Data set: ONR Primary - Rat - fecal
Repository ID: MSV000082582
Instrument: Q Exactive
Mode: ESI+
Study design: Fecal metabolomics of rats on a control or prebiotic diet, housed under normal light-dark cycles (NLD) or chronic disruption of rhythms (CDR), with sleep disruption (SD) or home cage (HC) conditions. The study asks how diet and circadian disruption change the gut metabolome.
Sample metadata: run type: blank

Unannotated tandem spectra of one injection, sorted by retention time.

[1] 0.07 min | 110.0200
mz,intensity
87.004,100
77.999,12
96.010,10
81.034,3
67.055,2
72.937,2

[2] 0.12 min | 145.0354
mz,intensity
122.019,100
84.960,60
121.966,20
102.970,10
97.008,7
104.009,3
120.981,3
85.963,2
62.930,2

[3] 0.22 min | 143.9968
mz,intensity
84.960,100
120.024,20
102.970,15
122.019,14
120.965,6
120.981,5
97.008,5
121.966,3
118.967,3
102.022,3
133.965,2
125.986,2

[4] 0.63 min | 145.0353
mz,intensity
122.019,100
84.960,64
121.966,18
102.970,12
97.008,6
62.930,3
85.963,2

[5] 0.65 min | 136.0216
mz,intensity
136.022,100
92.921,3

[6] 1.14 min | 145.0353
mz,intensity
122.019,100
84.960,66
121.966,15
102.970,10
97.008,9
120.981,3
85.963,3

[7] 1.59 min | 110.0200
mz,intensity
87.004,100
96.009,8
77.999,5
88.004,5
72.937,3
83.049,2
81.034,2
96.134,2
67.055,2

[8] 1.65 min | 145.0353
mz,intensity
122.019,100
84.960,69
121.966,19
102.970,12
97.008,9
85.963,3
120.981,2
62.930,2
104.009,2
78.997,2

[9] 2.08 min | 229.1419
mz,intensity
229.142,100
109.102,11
168.757,8
179.423,7
95.802,7
131.361,6
89.827,6
78.215,6
56.472,6

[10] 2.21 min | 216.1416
mz,intensity
216.142,100
80.948,44
151.938,22
90.977,17
92.053,16
176.147,9
133.927,5

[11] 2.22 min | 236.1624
mz,intensity
236.163,100
179.108,7
157.805,6
84.033,5
57.071,5
90.977,5

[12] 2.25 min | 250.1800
mz,intensity
250.177,100
81.070,5
211.971,4

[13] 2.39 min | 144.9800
mz,intensity
121.966,100
62.930,19
103.956,12
144.982,5

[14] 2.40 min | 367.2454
mz,intensity
367.245,100
320.256,14
321.261,5
227.824,4

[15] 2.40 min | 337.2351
mz,intensity
337.236,100
64.978,13

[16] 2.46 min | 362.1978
mz,intensity
90.977,100
167.994,62
158.964,46
362.200,14
83.086,8
226.953,7
120.978,7
54.023,5

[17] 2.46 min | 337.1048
mz,intensity
337.106,100
64.978,21
299.062,8
80.948,7
304.163,6
125.094,5

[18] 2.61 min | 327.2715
mz,intensity
95.016,100
77.006,23
327.273,16
269.190,14
95.086,4
310.311,4
57.070,3
118.032,3
178.099,3
163.075,3
81.070,3
83.086,3
97.102,3
272.139,3
295.020,3
69.070,2
67.055,2
109.032,2
161.097,2
290.792,2
59.902,2

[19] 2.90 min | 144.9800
mz,intensity
121.966,100
62.930,19
103.956,11
144.982,6

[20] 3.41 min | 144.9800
mz,intensity
121.966,100
62.930,20
103.956,12
144.982,6

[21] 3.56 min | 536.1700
mz,intensity
299.061,100
167.056,43
91.058,25
149.045,24
73.047,14
281.051,14
263.956,12
300.063,9
344.979,8
195.970,8
239.095,6
210.798,5
299.031,5
480.020,5
87.952,4
490.952,4
265.733,4

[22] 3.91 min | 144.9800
mz,intensity
121.966,100
62.930,20
103.956,13
144.982,6

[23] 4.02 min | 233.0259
mz,intensity
104.008,100
87.977,55
147.015,26
105.004,9
93.099,6
73.029,6
70.004,5

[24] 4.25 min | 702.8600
mz,intensity
226.952,100
90.977,61
158.964,59
362.925,15
197.812,4
106.847,4
198.801,4
281.056,4
112.863,4
55.980,3

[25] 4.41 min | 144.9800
mz,intensity
121.966,100
62.930,19
103.956,12
144.982,6

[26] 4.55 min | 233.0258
mz,intensity
104.008,100
87.977,56
147.015,13
105.004,10
208.961,7
164.977,7
121.977,6
166.180,5

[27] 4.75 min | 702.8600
mz,intensity
226.952,100
158.964,70
90.977,50
362.929,14
294.940,5
314.867,4
383.396,3

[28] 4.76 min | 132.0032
mz,intensity
90.977,100
88.004,94
97.010,58
89.002,32
115.964,22
91.055,17
98.007,7
117.959,7
93.021,4
62.982,4
96.106,3

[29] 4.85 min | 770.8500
mz,intensity
226.952,100
158.964,69
90.977,56
733.330,6
362.926,6
430.924,5
342.743,5
255.744,5
88.866,5
85.878,5

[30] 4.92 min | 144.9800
mz,intensity
121.966,100
62.930,18
103.956,12
144.982,6
